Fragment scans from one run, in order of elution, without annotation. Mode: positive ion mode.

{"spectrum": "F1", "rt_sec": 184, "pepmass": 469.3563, "m_z": [159.0747, 339.2649, 451.3245, 325.2726, 241.2328, 381.2916, 340.2679, 259.2420, 341.2963, 326.2758], "rel": [100, 34, 31, 22, 14, 13, 12, 11, 10, 9]}

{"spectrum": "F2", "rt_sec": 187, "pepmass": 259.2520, "m_z": [198.2224, 241.2306, 201.2316, 199.2222, 242.2322, 213.2322, 171.1838, 200.2175, 182.1924, 211.2123, 214.2422], "rel": [100, 81, 24, 15, 14, 13, 11, 5, 5, 4, 4]}

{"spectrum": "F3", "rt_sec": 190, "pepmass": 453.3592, "m_z": [313.2763, 314.2799, 282.2826, 283.2837], "rel": [100, 18, 10, 3]}

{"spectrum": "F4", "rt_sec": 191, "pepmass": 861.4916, "m_z": [843.4498, 817.4714, 844.4551, 818.4732, 433.2569, 799.4603, 773.4100, 729.4164, 800.4619, 345.2043, 363.2160, 774.4114, 845.4564, 755.3973, 730.4161, 711.4124, 434.2650, 819.4778, 577.2614, 756.3995, 712.4117, 389.1960], "rel": [100, 63, 41, 36, 36, 33, 29, 23, 18, 17, 17, 15, 13, 13, 10, 10, 8, 8, 7, 6, 6, 6]}

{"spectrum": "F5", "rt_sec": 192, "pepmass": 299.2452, "m_z": [253.2287, 224.2020, 254.2317, 241.2283, 225.2062, 226.2166, 281.2261], "rel": [100, 37, 15, 7, 5, 4, 3]}

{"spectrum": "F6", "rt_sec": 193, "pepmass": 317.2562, "m_z": [299.2360, 253.2292, 300.2388, 227.2021, 135.0723, 224.2012, 254.2340, 241.2293, 228.2060, 225.2024, 183.1731], "rel": [100, 33, 20, 17, 16, 13, 5, 3, 3, 2, 2]}

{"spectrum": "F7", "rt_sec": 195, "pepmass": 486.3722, "m_z": [269.2605, 287.2716, 288.2755, 227.2017, 270.2619, 227.1039, 343.2962, 260.1628, 357.3149, 157.0576, 358.3201, 344.2999, 362.2843, 311.2448, 370.3134, 340.2995], "rel": [100, 75, 23, 19, 19, 16, 10, 9, 9, 7, 7, 6, 6, 6, 6, 5]}

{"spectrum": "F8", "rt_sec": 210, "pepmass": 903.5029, "m_z": [885.4617, 886.4667, 859.4846, 841.4738, 842.4724, 887.4672, 433.2574, 860.4833, 419.2372, 797.4091, 843.4598, 345.2065, 815.4178, 811.4269, 829.4426, 753.4196, 799.4515, 785.4427, 767.4279, 405.2249, 771.4315, 387.2186], "rel": [100, 44, 30, 25, 19, 14, 14, 13, 12, 12, 10, 10, 9, 9, 8, 7, 7, 7, 7, 7, 6, 6]}

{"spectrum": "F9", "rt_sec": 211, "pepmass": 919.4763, "m_z": [917.4918, 901.4374, 902.4462, 899.4861, 789.9874, 829.4462, 677.9664, 875.4640, 565.9487], "rel": [100, 49, 32, 20, 16, 13, 13, 12, 10]}

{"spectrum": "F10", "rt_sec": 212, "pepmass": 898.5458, "m_z": [885.4621, 845.4797, 179.1413], "rel": [100, 53, 46]}

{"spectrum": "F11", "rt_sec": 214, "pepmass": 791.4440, "m_z": [773.4090, 774.4145, 755.3937, 747.4303, 729.4188, 363.2149, 756.3959, 775.4130, 748.4358, 730.4225, 345.2014, 716.4041, 711.4131, 734.4214, 389.1895, 698.3934, 757.4027, 717.4066, 350.2026, 331.1865, 715.4063, 346.2057], "rel": [100, 54, 31, 30, 22, 16, 14, 13, 12, 10, 10, 10, 7, 6, 5, 5, 4, 4, 4, 4, 4, 3]}

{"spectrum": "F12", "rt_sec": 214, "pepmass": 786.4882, "m_z": [715.4042, 733.4173, 697.3962, 331.1914, 716.4106, 773.4061, 734.4185, 349.2006, 501.2834, 483.2704, 377.2001, 679.3840, 698.4017, 395.2083, 313.1809, 367.2096, 735.4192, 653.4084, 519.2880, 717.4138, 332.1982, 207.1046], "rel": [100, 67, 49, 48, 46, 33, 30, 28, 18, 18, 16, 15, 14, 13, 13, 12, 11, 10, 10, 10, 9, 9]}

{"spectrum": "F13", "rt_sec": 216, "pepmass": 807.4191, "m_z": [789.3871, 790.3904, 791.3801], "rel": [100, 52, 29]}

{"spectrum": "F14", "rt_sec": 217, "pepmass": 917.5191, "m_z": [899.4766, 900.4792, 855.4858, 873.4955, 856.4887, 901.4778, 843.4498, 874.5016, 829.4311, 433.2570, 419.2427, 825.4360, 811.4237, 781.4539, 767.4286, 799.4628, 844.4549, 830.4393, 785.4453, 345.2052, 768.4388, 415.2448], "rel": [100, 53, 29, 28, 19, 17, 15, 15, 13, 11, 11, 10, 10, 9, 8, 7, 7, 7, 6, 6, 6, 6]}

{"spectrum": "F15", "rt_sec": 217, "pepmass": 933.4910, "m_z": [915.4541, 916.4542, 889.4745, 918.4591, 917.4510, 845.4071, 890.4741, 871.4712], "rel": [100, 58, 25, 18, 18, 17, 13, 11]}

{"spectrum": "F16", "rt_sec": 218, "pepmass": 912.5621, "m_z": [899.4745, 873.5020, 855.4905, 843.4557, 900.4843, 811.4233, 433.2561, 771.4276, 785.4518, 331.1934, 767.4365, 829.4341, 859.4843, 415.2482, 781.4534], "rel": [100, 32, 24, 20, 15, 14, 14, 12, 12, 12, 12, 12, 11, 10, 10]}

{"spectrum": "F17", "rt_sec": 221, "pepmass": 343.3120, "m_z": [255.2461, 182.1891, 273.2546, 256.2494, 223.2179, 241.2284, 183.1912, 199.2175, 274.2596], "rel": [100, 36, 18, 12, 6, 6, 4, 3, 3]}

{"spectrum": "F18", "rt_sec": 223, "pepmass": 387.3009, "m_z": [299.2364, 369.2782, 253.2295, 187.1077, 227.2021, 205.1189, 300.2393, 370.2800, 135.0734, 224.2023, 254.2329, 225.1895, 281.2244, 228.2047, 241.2286, 301.2386, 259.2392, 188.1104], "rel": [100, 66, 42, 26, 25, 23, 17, 14, 9, 8, 5, 5, 4, 3, 3, 3, 2, 2]}

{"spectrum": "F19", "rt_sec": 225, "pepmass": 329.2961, "m_z": [259.2423, 241.2304, 260.2438, 198.2222, 242.2326, 199.2191, 171.1845, 271.2769, 182.1903, 201.2322], "rel": [100, 54, 13, 11, 9, 9, 8, 4, 2, 2]}

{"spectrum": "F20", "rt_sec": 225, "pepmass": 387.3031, "m_z": [299.2351, 369.2768, 253.2296, 187.1069, 227.2026, 205.1172, 300.2389, 370.2775, 224.2018, 135.0712, 254.2337, 225.1881, 183.1714, 281.2253, 271.2288, 206.1218, 228.2098, 241.2268, 371.2831, 141.1027, 259.2379, 301.2404], "rel": [100, 70, 31, 24, 24, 21, 18, 12, 10, 9, 6, 5, 5, 3, 3, 3, 3, 3, 3, 2, 2, 2]}

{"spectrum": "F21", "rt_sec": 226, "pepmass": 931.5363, "m_z": [913.4913, 914.4964, 433.2604, 869.5020, 887.5170, 843.4505, 799.4598, 825.4423, 888.5204, 870.5053, 781.4497, 915.4977, 844.4568, 415.2454, 826.4459, 345.2024, 782.4576, 800.4643, 434.2560, 459.2318, 801.4561, 871.5041], "rel": [100, 51, 36, 34, 30, 25, 23, 21, 19, 18, 15, 15, 13, 12, 11, 8, 8, 7, 7, 7, 6, 5]}

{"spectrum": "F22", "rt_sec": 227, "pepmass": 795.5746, "m_z": [409.2698, 467.2727, 410.2694, 468.2759, 241.2309, 411.2743, 259.2411, 351.2689, 469.2792, 463.2972], "rel": [100, 35, 22, 11, 5, 5, 5, 4, 4, 3]}

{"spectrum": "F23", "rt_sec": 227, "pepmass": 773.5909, "m_z": [259.2399, 329.2821, 241.2290, 330.2845, 445.2626, 260.2462, 245.1144, 242.2334, 369.2722], "rel": [100, 67, 55, 19, 19, 11, 11, 9, 8]}

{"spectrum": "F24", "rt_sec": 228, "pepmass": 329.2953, "m_z": [259.2415, 241.2296, 260.2438, 198.2208, 199.2182, 171.1832, 242.2321, 271.2780, 201.2325, 182.1899], "rel": [100, 51, 15, 14, 10, 9, 8, 5, 2, 2]}

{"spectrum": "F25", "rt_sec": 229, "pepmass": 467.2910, "m_z": [391.2577, 392.2613, 363.2640, 267.0972, 465.3246, 303.2052], "rel": [100, 27, 22, 18, 9, 9]}

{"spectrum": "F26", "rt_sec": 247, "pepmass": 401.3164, "m_z": [227.2011, 313.2507, 283.2391, 228.2034, 183.1723, 131.0788, 251.2161, 314.2518, 184.1767, 201.1194, 225.1855, 257.2130, 295.2429, 284.2405, 229.2122, 369.2815], "rel": [100, 34, 14, 11, 11, 9, 6, 6, 4, 4, 4, 4, 3, 3, 3, 3]}

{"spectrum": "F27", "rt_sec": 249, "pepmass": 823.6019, "m_z": [423.2845, 335.2331, 424.2856, 336.2360, 425.2914], "rel": [100, 61, 19, 12, 3]}

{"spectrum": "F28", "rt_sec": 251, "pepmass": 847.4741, "m_z": [831.3960, 829.4350, 830.4390, 832.3941, 811.4270, 786.4462, 785.4566, 803.4482, 767.4300, 804.4528], "rel": [100, 92, 33, 25, 25, 20, 18, 16, 14, 14]}

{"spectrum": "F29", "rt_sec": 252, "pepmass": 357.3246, "m_z": [287.2713, 269.2610, 288.2734, 199.2157, 270.2647, 226.2533, 227.2510, 210.2205, 299.3047, 229.2658], "rel": [100, 86, 17, 14, 12, 9, 8, 4, 4, 3]}

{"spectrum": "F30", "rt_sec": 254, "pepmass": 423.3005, "m_z": [321.2163, 279.2056, 250.1921, 322.2191, 291.2050, 251.1934, 193.1189, 280.2137, 323.2245, 335.2299, 221.1550, 249.1763], "rel": [100, 30, 28, 21, 9, 6, 5, 4, 3, 3, 2, 2]}

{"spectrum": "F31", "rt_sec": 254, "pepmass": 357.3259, "m_z": [287.2716, 269.2617, 288.2743, 270.2642, 227.2487, 226.2533, 199.2159, 299.3070, 229.2619, 210.2225, 251.2534, 228.2517], "rel": [100, 80, 16, 16, 13, 11, 10, 6, 4, 3, 3, 2]}

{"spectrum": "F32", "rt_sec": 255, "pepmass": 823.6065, "m_z": [423.2833, 321.2169, 424.2868, 322.2206, 279.2070, 425.2864, 250.1922, 335.2276], "rel": [100, 59, 22, 10, 6, 5, 4, 2]}

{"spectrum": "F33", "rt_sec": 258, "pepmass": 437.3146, "m_z": [335.2313, 336.2339, 301.2125], "rel": [100, 13, 7]}

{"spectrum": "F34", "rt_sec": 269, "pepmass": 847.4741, "m_z": [829.4373, 830.4335, 811.4296, 785.4464, 831.4352, 812.4365, 786.4526], "rel": [100, 56, 32, 17, 15, 11, 11]}

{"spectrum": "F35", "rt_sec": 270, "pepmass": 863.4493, "m_z": [861.4617, 845.4116, 846.4150, 843.4396, 799.4513, 844.4590, 847.4078], "rel": [100, 39, 25, 24, 14, 12, 11]}

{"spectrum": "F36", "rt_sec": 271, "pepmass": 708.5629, "m_z": [365.2797, 366.2839, 263.2140, 162.0751, 367.2763, 333.2501], "rel": [100, 25, 14, 7, 3, 3]}

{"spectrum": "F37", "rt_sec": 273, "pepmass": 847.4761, "m_z": [829.4363, 830.4387, 811.4239, 785.4442, 831.4409, 803.4548, 812.4285, 786.4482, 415.2469, 767.4321, 790.4459, 804.4629, 741.3851, 759.3914, 697.3907, 433.2561, 772.4386, 768.4371, 349.2003, 715.3995, 331.1900, 684.3846], "rel": [100, 40, 20, 19, 14, 12, 9, 8, 7, 7, 6, 6, 6, 5, 5, 5, 4, 4, 4, 4, 4, 4]}

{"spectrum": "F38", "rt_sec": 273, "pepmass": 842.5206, "m_z": [789.4407, 701.3892, 771.4309, 829.4363, 683.3813, 790.4458, 702.3929, 772.4350, 684.3822, 665.3671, 331.1935, 807.4548, 313.1850, 811.4243, 317.1786, 808.4550, 349.2031, 785.4443, 299.1667, 647.3544, 791.4448, 830.4398], "rel": [100, 93, 87, 78, 77, 50, 47, 41, 40, 34, 33, 32, 30, 22, 19, 19, 19, 18, 18, 17, 17, 16]}

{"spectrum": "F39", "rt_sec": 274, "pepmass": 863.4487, "m_z": [861.4598, 519.2615, 845.4142, 520.2681, 843.4515, 846.4072, 844.4495, 847.4118, 825.4489], "rel": [100, 50, 24, 23, 16, 12, 10, 4, 4]}

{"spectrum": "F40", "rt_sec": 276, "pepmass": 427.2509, "m_z": [391.2585, 363.2629, 392.2599, 321.2155, 303.2047, 364.2648, 349.2479], "rel": [100, 18, 14, 5, 4, 3, 2]}

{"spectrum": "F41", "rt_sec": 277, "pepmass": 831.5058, "m_z": [391.2596, 427.2348, 392.2608, 429.2320, 428.2368, 363.2623], "rel": [100, 37, 15, 11, 8, 6]}

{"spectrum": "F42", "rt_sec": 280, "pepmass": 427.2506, "m_z": [391.2593, 363.2646, 392.2628, 303.2080, 321.2187, 364.2657, 292.2063, 349.2421], "rel": [100, 23, 20, 7, 6, 6, 4, 3]}

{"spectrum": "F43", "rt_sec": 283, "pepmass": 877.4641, "m_z": [875.4421, 859.4260, 857.4324, 860.4321, 858.4362, 451.3084, 349.2457, 839.4197, 815.4354], "rel": [100, 37, 24, 14, 14, 13, 11, 10, 9]}

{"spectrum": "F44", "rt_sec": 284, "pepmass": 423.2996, "m_z": [291.2078, 292.2099, 321.2200], "rel": [100, 16, 5]}

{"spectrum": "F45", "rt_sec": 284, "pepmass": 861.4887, "m_z": [843.4512, 844.4553, 825.4403, 423.2839, 826.4424, 845.4681, 817.4656, 818.4738, 711.4125, 804.4483, 799.4680, 800.4740, 755.3985, 786.4598], "rel": [100, 59, 24, 22, 19, 16, 13, 12, 12, 11, 11, 9, 8, 8]}

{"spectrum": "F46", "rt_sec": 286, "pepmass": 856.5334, "m_z": [785.4488, 803.4594, 843.4538, 715.4069, 697.3970, 804.4629, 786.4526, 331.1934, 313.1818, 716.4121, 821.4666, 501.2829, 698.3967, 349.2032, 483.2761, 287.2019, 822.4721, 679.3865, 825.4417, 805.4653, 305.1472, 455.2799], "rel": [100, 92, 79, 77, 64, 60, 50, 44, 43, 37, 36, 34, 33, 26, 22, 21, 19, 18, 17, 17, 16, 14]}

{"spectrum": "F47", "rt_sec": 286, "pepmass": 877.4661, "m_z": [859.4277, 875.4427, 860.4298, 861.4265, 841.4145, 857.4330, 815.4333, 858.4355, 842.4183, 833.4515, 797.4241, 862.4333, 816.4393, 839.4235], "rel": [100, 71, 46, 19, 15, 14, 9, 8, 7, 6, 5, 4, 4, 3]}

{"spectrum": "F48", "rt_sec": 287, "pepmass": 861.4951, "m_z": [843.4556, 844.4573, 825.4427, 799.4631, 845.4582, 817.4719, 826.4448, 800.4672, 781.4523, 818.4769, 804.4637, 786.4523, 755.4003, 716.4112, 773.4095, 433.2587, 698.3981, 415.2474, 857.5092, 711.4080, 827.4489, 782.4570], "rel": [100, 49, 25, 17, 13, 12, 12, 8, 5, 5, 5, 5, 4, 4, 4, 4, 4, 4, 3, 3, 3, 3]}

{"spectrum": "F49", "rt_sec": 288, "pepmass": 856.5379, "m_z": [785.4485, 803.4606, 697.3967, 715.4079, 843.4518, 804.4626, 786.4515, 331.1930, 313.1829, 821.4688, 716.4120, 698.3997, 679.3837, 501.2849, 483.2756, 349.2030, 825.4384, 822.4739, 287.2015, 767.4384, 799.4604, 805.4636], "rel": [100, 96, 71, 71, 67, 61, 49, 45, 42, 30, 30, 30, 26, 25, 24, 23, 18, 17, 16, 14, 14, 14]}

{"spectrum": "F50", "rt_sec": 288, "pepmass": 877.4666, "m_z": [859.4253, 860.4293, 861.4321, 841.4160, 875.4392, 833.4509, 815.4354, 842.4218, 789.3864, 843.4215, 816.4360, 862.4322], "rel": [100, 46, 18, 14, 9, 8, 8, 6, 4, 4, 3, 3]}

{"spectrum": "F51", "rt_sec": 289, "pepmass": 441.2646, "m_z": [405.2736, 377.2775, 406.2776, 321.2171, 407.2915, 378.2766], "rel": [100, 30, 21, 13, 5, 5]}

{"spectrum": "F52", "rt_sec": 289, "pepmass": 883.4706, "m_z": [879.4365, 880.4409, 861.4301, 881.4454, 878.4395, 441.2238, 499.2278, 371.1807, 862.4329, 500.2382, 843.4119, 442.2212, 863.4249], "rel": [100, 44, 20, 16, 15, 15, 13, 6, 6, 5, 5, 4, 4]}

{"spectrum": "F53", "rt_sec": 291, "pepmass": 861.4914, "m_z": [843.4516, 844.4539, 859.4487, 799.4620, 825.4437, 757.5004, 817.4731, 773.4918, 845.4570, 826.4435, 800.4684, 363.2581, 758.4966, 841.4354, 774.4893, 631.4717, 818.4785, 345.2060, 781.4525, 801.4733, 804.4728, 716.4087], "rel": [100, 51, 42, 23, 16, 15, 14, 13, 11, 11, 11, 11, 10, 8, 7, 7, 7, 7, 6, 6, 6, 5]}

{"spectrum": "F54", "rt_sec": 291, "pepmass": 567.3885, "m_z": [277.1797, 327.1619, 278.1845, 226.9521, 328.1631, 313.1872, 329.1647], "rel": [100, 35, 12, 12, 11, 4, 3]}

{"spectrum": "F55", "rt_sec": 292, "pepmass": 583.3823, "m_z": [368.3513, 369.3515, 311.2965], "rel": [100, 30, 27]}

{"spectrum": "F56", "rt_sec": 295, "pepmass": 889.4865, "m_z": [871.4468, 872.4459, 853.4365, 827.4543, 873.4481, 828.4619, 845.4714, 809.4482, 854.4421, 811.4287, 419.2400, 405.2254, 846.4694, 387.2138, 431.1994, 829.4633, 401.2335, 445.2216, 739.4016, 798.4081, 810.4440, 797.4091], "rel": [100, 58, 20, 17, 17, 11, 11, 10, 10, 7, 6, 6, 6, 5, 5, 5, 4, 4, 4, 4, 4, 4]}

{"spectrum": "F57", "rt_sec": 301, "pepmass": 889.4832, "m_z": [871.4495, 872.4516, 853.4370, 827.4578, 873.4546, 854.4403, 845.4672, 809.4491, 828.4600, 829.4445, 811.4271, 885.5031, 401.2349, 846.4688, 797.4073, 419.2444, 387.2166, 810.4494, 815.4205, 855.4447, 405.2291, 753.4222], "rel": [100, 49, 17, 16, 15, 10, 10, 8, 7, 5, 5, 5, 5, 5, 4, 4, 3, 3, 3, 3, 3, 3]}

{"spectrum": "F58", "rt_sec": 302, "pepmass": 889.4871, "m_z": [871.4467, 872.4512, 853.4375, 873.4487, 827.4570, 845.4709, 854.4420, 828.4567, 811.4271, 809.4417, 874.4569, 810.4485, 846.4634, 829.4565, 885.5060, 797.4153, 387.2124, 345.2067, 830.4432, 855.4319, 815.4338, 886.5115], "rel": [100, 43, 21, 17, 12, 8, 7, 7, 6, 6, 5, 5, 5, 4, 4, 4, 4, 4, 4, 3, 3, 3]}

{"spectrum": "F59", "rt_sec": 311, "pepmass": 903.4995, "m_z": [885.4594, 886.4623, 867.4477, 887.4680, 841.4674, 868.4523, 419.2386, 859.4786, 430.9144, 823.4598, 811.4240, 829.4415, 860.4772, 842.4721, 226.9520, 843.4825, 362.9299, 401.2270, 445.2171, 869.4490, 771.4187, 815.4183], "rel": [100, 37, 20, 15, 15, 10, 9, 9, 9, 8, 7, 7, 7, 7, 7, 6, 6, 6, 5, 5, 4, 4]}

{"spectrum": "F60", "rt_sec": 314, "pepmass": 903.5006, "m_z": [885.7309, 886.7323, 867.7144, 841.7269, 859.7467, 887.7372, 868.7190, 823.7087, 842.7355, 227.0229, 363.0420, 431.0428, 433.3890, 797.6434, 899.7935, 860.7496, 869.7211, 431.3288, 824.7327, 773.6467, 415.3727, 771.6621], "rel": [100, 50, 20, 18, 16, 15, 10, 9, 9, 8, 7, 6, 6, 6, 6, 5, 5, 4, 4, 4, 4, 4]}

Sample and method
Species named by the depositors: Actnobacteria
MS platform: Bruker micrOTOF-QII
Preparation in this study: Marine actinobacterial strains cultured and extracted; analysed by LC-MS on a Bruker micrOTOF-QII.
Run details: strain: CNH370; method: Bruker micrOTOF-QII LC-MS
Project: Actinobacteria - 1000Strains
MassIVE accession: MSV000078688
